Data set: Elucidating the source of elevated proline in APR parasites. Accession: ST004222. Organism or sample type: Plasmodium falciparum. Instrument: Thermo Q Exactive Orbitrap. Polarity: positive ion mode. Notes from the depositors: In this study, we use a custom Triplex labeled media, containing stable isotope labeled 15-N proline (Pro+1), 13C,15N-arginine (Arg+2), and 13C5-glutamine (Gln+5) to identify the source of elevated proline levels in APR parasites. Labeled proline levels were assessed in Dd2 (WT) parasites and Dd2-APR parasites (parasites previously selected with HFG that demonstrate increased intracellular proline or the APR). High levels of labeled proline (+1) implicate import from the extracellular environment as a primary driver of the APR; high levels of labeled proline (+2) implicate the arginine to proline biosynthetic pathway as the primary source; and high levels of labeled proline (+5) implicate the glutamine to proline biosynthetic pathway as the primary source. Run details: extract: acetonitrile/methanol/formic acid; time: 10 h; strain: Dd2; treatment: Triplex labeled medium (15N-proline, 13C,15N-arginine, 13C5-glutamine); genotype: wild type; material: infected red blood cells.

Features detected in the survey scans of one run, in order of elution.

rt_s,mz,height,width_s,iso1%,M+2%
844,719.763,2.4e5,3,-,-
844,688.550,9.7e5,13,-,-
844,720.574,4.5e5,4,-,-
844,658.569,3.9e5,3,-,-
844,719.193,3.5e5,4,-,-
844,720.671,2.9e5,6,-,-
844,720.956,2.6e5,5,-,-
844,718.382,2.6e5,2,99,-
845,755.152,3.1e5,5,-,-
845,755.051,3.1e5,5,-,-
845,756.604,2.9e5,3,-,-
845,754.451,2.6e5,4,-,-
845,718.246,2.4e5,2,-,-
845,720.388,3.0e5,4,-,-
845,757.752,2.2e5,2,-,-
845,721.623,3.5e5,8,34,-
845,658.004,2.5e5,1,-,-
845,740.081,2.1e5,2,-,-
845,754.901,2.4e5,4,-,-
845,720.907,2.0e5,4,-,-
845,753.507,1.9e5,5,-,-
846,688.686,6.0e5,6,-,-
846,721.671,3.3e5,8,-,-
846,717.715,2.7e5,2,-,-
846,688.640,6.5e5,3,-,-
846,722.384,2.5e5,2,-,-
846,740.192,2.2e5,10,-,-
846,721.576,5.0e5,5,-,-
846,720.286,2.8e5,3,-,-
846,756.648,2.6e5,2,-,-
846,752.706,2.1e5,1,-,-
846,722.101,1.9e5,2,-,-
846,718.479,3.7e5,2,-,-
846,658.788,3.0e5,5,-,-
846,719.243,2.2e5,4,55,-
846,755.146,2.0e5,2,-,-
847,753.651,2.4e5,1,63,-
847,687.825,2.3e5,2,-,-
847,720.434,3.1e5,7,-,-
847,658.830,2.3e5,5,-,-
847,754.250,2.3e5,4,-,-
847,756.252,3.2e5,4,61,-
847,719.621,2.2e5,1,-,-
848,754.602,2.0e5,4,-,-
848,720.339,3.3e5,2,-,-
848,756.953,3.1e5,2,-,-
848,719.335,2.1e5,2,-,-
848,658.701,3.0e5,7,-,-
848,718.818,2.1e5,2,128,-
849,688.458,9.5e5,3,-,-
849,720.621,4.6e5,2,-,-
849,722.431,2.3e5,4,-,-
849,722.241,3.5e5,1,-,-
849,722.193,2.2e5,4,-,-
850,718.478,2.0e5,3,-,-
850,754.553,2.1e5,6,-,-
850,756.952,2.2e5,3,-,-
850,719.097,2.2e5,3,-,-
850,687.868,1.9e5,3,-,-
851,756.602,2.7e5,4,-,-
851,720.379,2.4e5,3,-,-
851,720.529,2.3e5,3,-,-
851,754.851,2.1e5,4,-,-
851,757.603,3.7e5,5,-,-
851,720.480,3.5e5,5,-,-
851,718.524,2.0e5,3,-,-
851,720.576,3.2e5,3,-,-
851,756.655,3.1e5,2,-,-
851,754.400,2.2e5,2,-,-
852,687.730,2.1e5,5,-,-
852,754.501,2.2e5,2,-,-
853,719.290,2.2e5,3,-,-
853,722.099,1.9e5,3,-,-
853,720.384,2.4e5,6,-,-
853,719.336,2.3e5,2,-,-
854,688.686,4.6e5,4,-,-
854,719.241,2.1e5,5,-,-
854,720.577,4.0e5,1,-,-
855,658.831,1.9e5,3,-,-
855,756.950,2.0e5,1,-,-
855,721.672,2.0e5,2,-,-
856,755.052,2.1e5,2,-,-
856,719.287,2.0e5,2,-,-
856,721.528,4.3e5,3,-,-
856,722.145,2.0e5,5,-,-
857,719.337,2.1e5,2,-,-
858,720.525,2.0e5,3,-,-
859,688.549,3.6e5,2,-,-
861,688.550,2.8e5,3,-,-
862,757.052,2.5e5,1,-,-
864,757.103,3.4e5,2,34,-
866,721.385,4.9e5,2,-,-
867,751.490,2.3e5,2,-,-
869,77.038,4.6e5,2,-,-
870,77.038,4.5e5,1,10,-
872,757.354,3.6e5,2,-,-
874,721.099,2.3e5,2,-,-
874,77.038,4.8e5,5,-,-
876,757.255,2.6e5,2,30,-
876,100.078,2.1e5,4,-,-
876,721.242,3.4e5,2,-,-
879,757.252,2.0e5,3,-,-
879,757.403,2.4e5,1,-,-
881,214.082,2.0e5,4,-,-
882,77.038,4.7e5,6,-,-
883,77.038,4.5e5,1,-,-
884,77.038,4.3e5,1,-,-
887,214.079,2.0e5,14,-,-
887,77.038,4.7e5,3,-,-
891,100.079,2.0e5,4,-,-
893,721.195,2.2e5,2,-,-
895,77.038,5.2e5,12,-,-
904,141.959,6.4e5,54,-,-
907,214.007,1.9e5,8,-,-
912,214.080,2.0e5,13,-,-
919,141.959,6.8e5,16,-,-
920,100.079,2.0e5,4,-,-
921,77.038,5.7e5,22,-,-
922,214.008,2.0e5,7,-,-
923,214.055,2.1e5,5,-,-
924,141.959,6.8e5,3,-,-
925,113.964,2.5e5,66,-,-
928,214.123,2.0e5,4,-,-
928,77.038,5.6e5,34,-,-
929,143.997,3.8e5,13,-,-
931,206.654,2.0e5,11,15,-
932,214.172,2.1e5,9,-,-
932,214.079,2.0e5,18,-,-
933,206.152,8.0e5,14,-,-
934,214.100,1.9e5,4,-,-
939,214.008,2.0e5,11,-,-
943,214.172,2.0e5,7,-,-
944,141.959,8.1e5,28,-,-
950,100.079,2.2e5,4,-,-
952,214.007,1.9e5,1,-,-
958,100.079,2.4e5,3,-,-
